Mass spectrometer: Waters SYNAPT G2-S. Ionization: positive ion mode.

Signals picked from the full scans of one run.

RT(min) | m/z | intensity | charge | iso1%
0.38 | 384.234 | 2.0e3 | - | -
0.38 | 709.419 | 1.9e3 | - | -
0.38 | 716.547 | 1.9e3 | - | -
0.38 | 996.602 | 1.9e3 | - | -
0.38 | 658.508 | 1.8e3 | - | -
0.38 | 920.555 | 1.8e3 | - | -
0.38 | 95.086 | 1.7e3 | - | -
0.38 | 243.152 | 1.7e3 | - | -
0.38 | 630.440 | 1.6e3 | - | -
0.40 | 338.341 | 5.3e4 | 1 | 26
0.40 | 341.305 | 4.1e4 | 1 | 23
0.40 | 625.464 | 1.9e4 | 1 | 47
0.40 | 669.490 | 1.8e4 | 1 | 53
0.40 | 713.516 | 1.5e4 | 1 | 55
0.40 | 757.542 | 1.1e4 | 1 | 62
0.40 | 299.294 | 7.9e3 | 1 | 31
0.40 | 801.568 | 7.2e3 | 1 | 67
0.40 | 437.234 | 7.0e3 | - | -
0.40 | 591.355 | 6.9e3 | 1 | 51
0.40 | 323.226 | 6.6e3 | - | -
0.40 | 729.490 | 6.5e3 | 1 | 51
0.40 | 271.263 | 5.9e3 | - | -
0.40 | 773.516 | 5.6e3 | 1 | 52
0.40 | 685.466 | 5.5e3 | 1 | 50
0.40 | 311.294 | 4.8e3 | - | -
0.40 | 845.595 | 4.6e3 | 1 | 83
0.40 | 817.543 | 4.5e3 | 1 | 43
0.40 | 576.483 | 3.6e3 | 1 | 49
0.40 | 402.357 | 3.6e3 | - | -
0.40 | 310.310 | 3.3e3 | - | -
0.40 | 335.169 | 3.3e3 | - | -
0.40 | 700.423 | 3.2e3 | - | -
0.40 | 577.390 | 3.0e3 | - | -
0.40 | 265.252 | 2.9e3 | - | -
0.40 | 379.703 | 2.8e3 | - | -
0.40 | 577.341 | 2.7e3 | - | -
0.40 | 551.347 | 2.7e3 | - | -
0.40 | 723.434 | 2.6e3 | - | -
0.40 | 861.567 | 2.5e3 | - | -
0.40 | 409.345 | 2.4e3 | - | -
0.40 | 431.351 | 2.4e3 | - | -
0.40 | 788.607 | 2.3e3 | - | -
0.40 | 622.368 | 2.3e3 | - | -
0.40 | 731.400 | 2.2e3 | - | -
0.40 | 643.460 | 2.1e3 | - | -
0.40 | 816.638 | 2.0e3 | - | -
0.40 | 721.505 | 2.0e3 | - | -
0.40 | 457.271 | 1.9e3 | - | -
0.40 | 744.579 | 1.9e3 | - | -
0.40 | 440.812 | 1.9e3 | - | -
0.40 | 704.007 | 1.8e3 | - | -
0.40 | 631.439 | 1.8e3 | - | -
0.40 | 820.497 | 1.7e3 | - | -
0.40 | 540.901 | 1.7e3 | - | -
0.40 | 860.664 | 1.7e3 | - | -
0.40 | 556.454 | 1.5e3 | - | -
0.41 | 685.434 | 1.5e4 | 1 | 48
0.41 | 581.438 | 1.1e4 | 1 | 37
0.41 | 495.264 | 3.2e3 | - | -
0.41 | 537.411 | 3.0e3 | - | -
0.41 | 422.144 | 2.5e3 | - | -
0.41 | 371.716 | 2.4e3 | - | -
0.41 | 395.367 | 2.3e3 | - | -
0.41 | 397.382 | 2.3e3 | - | -
0.41 | 380.205 | 2.2e3 | - | -
0.43 | 663.452 | 4.6e4 | 1 | 45
0.43 | 701.408 | 2.0e4 | 1 | 46
0.43 | 607.390 | 9.3e3 | - | -
0.43 | 551.328 | 4.3e3 | 1 | 45
0.43 | 392.156 | 3.9e3 | - | -
0.43 | 601.940 | 1.5e3 | - | -
0.43 | 365.145 | 1.5e3 | - | -
0.43 | 503.149 | 1.5e3 | - | -
0.45 | 420.187 | 1.8e3 | - | -
0.47 | 647.458 | 4.1e3 | - | -
0.47 | 406.172 | 4.1e3 | - | -
0.48 | 615.500 | 2.1e3 | 1 | 32
0.48 | 653.457 | 1.9e3 | - | -
0.48 | 371.162 | 1.2e3 | - | -
0.52 | 556.276 | 9.8e2 | - | -
0.54 | 114.103 | 4.3e3 | - | -
0.54 | 194.140 | 3.2e3 | - | -
0.54 | 179.129 | 2.7e3 | - | -
0.54 | 167.129 | 1.9e3 | - | -
0.54 | 113.108 | 1.9e3 | - | -
0.54 | 140.118 | 1.8e3 | - | -
0.54 | 237.221 | 1.1e3 | - | -
0.54 | 168.113 | 1.0e3 | - | -
0.54 | 183.161 | 9.3e2 | - | -
0.54 | 121.076 | 8.6e2 | - | -
0.54 | 142.098 | 8.5e2 | - | -
0.54 | 181.108 | 7.8e2 | - | -
0.54 | 130.958 | 7.6e2 | - | -
0.54 | 385.179 | 7.3e2 | - | -
0.54 | 196.119 | 6.2e2 | - | -
0.54 | 217.120 | 6.0e2 | - | -
0.54 | 167.093 | 5.9e2 | - | -
0.54 | 141.935 | 5.9e2 | - | -
0.54 | 205.120 | 5.9e2 | - | -
0.54 | 84.081 | 4.9e2 | - | -
0.55 | 231.137 | 7.7e2 | - | -
0.55 | 176.118 | 7.2e2 | - | -
0.55 | 504.307 | 6.8e2 | - | -
0.55 | 220.113 | 6.0e2 | - | -
0.55 | 230.140 | 5.8e2 | - | -
0.55 | 113.092 | 5.8e2 | - | -
0.57 | 193.144 | 1.4e3 | - | -
0.57 | 121.101 | 7.9e2 | - | -
0.57 | 116.975 | 6.2e2 | - | -
0.59 | 181.145 | 2.1e3 | - | -
0.59 | 156.133 | 2.0e3 | - | -
0.59 | 125.083 | 9.2e2 | - | -
0.59 | 282.280 | 8.8e2 | - | -
0.59 | 171.124 | 6.9e2 | - | -
0.59 | 99.092 | 6.3e2 | - | -
0.59 | 141.114 | 5.8e2 | - | -
0.59 | 169.108 | 5.5e2 | - | -
0.59 | 282.906 | 5.3e2 | - | -
0.60 | 192.124 | 2.8e3 | - | -
0.60 | 191.129 | 1.3e3 | - | -
0.60 | 202.109 | 9.5e2 | - | -
0.60 | 654.459 | 9.4e2 | - | -
0.60 | 607.567 | 9.3e2 | - | -
0.60 | 208.155 | 8.3e2 | - | -
0.60 | 94.065 | 7.5e2 | - | -
0.60 | 138.066 | 6.3e2 | - | -
0.60 | 179.987 | 6.1e2 | - | -
0.60 | 225.183 | 6.0e2 | - | -
0.60 | 218.927 | 5.0e2 | - | -
0.60 | 174.010 | 4.0e2 | - | -
0.62 | 219.058 | 9.0e2 | - | -
0.62 | 157.109 | 7.9e2 | - | -
0.62 | 740.465 | 6.7e2 | - | -
0.62 | 469.352 | 5.5e2 | - | -
0.62 | 595.175 | 5.5e2 | - | -
0.62 | 252.906 | 5.2e2 | - | -
0.62 | 81.938 | 4.2e2 | - | -
0.64 | 551.629 | 7.1e2 | - | -
0.64 | 824.316 | 7.0e2 | - | -
0.64 | 635.384 | 6.2e2 | - | -
0.64 | 460.280 | 5.0e2 | - | -
0.64 | 723.554 | 4.7e2 | - | -
0.67 | 391.284 | 6.1e2 | - | -
0.67 | 818.358 | 4.4e2 | - | -
0.71 | 301.142 | 7.5e2 | - | -
0.71 | 479.269 | 5.4e2 | - | -
0.71 | 317.151 | 5.2e2 | - | -
0.72 | 506.186 | 6.2e2 | - | -
0.74 | 169.088 | 5.6e2 | - | -
0.74 | 354.285 | 5.5e2 | - | -
0.74 | 613.057 | 5.5e2 | - | -
0.74 | 147.080 | 4.1e2 | - | -
0.76 | 719.521 | 5.5e2 | - | -
0.76 | 409.182 | 5.1e2 | - | -
0.76 | 122.020 | 4.5e2 | - | -
0.78 | 556.275 | 9.8e2 | - | -
0.78 | 220.935 | 6.7e2 | - | -
0.78 | 166.958 | 4.8e2 | - | -
0.78 | 495.442 | 4.5e2 | - | -
0.78 | 141.936 | 4.3e2 | - | -
0.79 | 271.097 | 5.5e2 | - | -
0.79 | 133.102 | 4.6e2 | - | -
0.79 | 242.284 | 3.8e2 | - | -
0.83 | 89.940 | 6.4e2 | - | -
0.85 | 326.216 | 5.8e2 | - | -
0.85 | 227.035 | 5.3e2 | - | -
0.86 | 108.056 | 5.7e2 | - | -
0.86 | 354.035 | 4.8e2 | - | -
0.86 | 123.078 | 4.8e2 | - | -
0.90 | 157.046 | 6.6e2 | - | -
0.90 | 140.917 | 5.3e2 | - | -
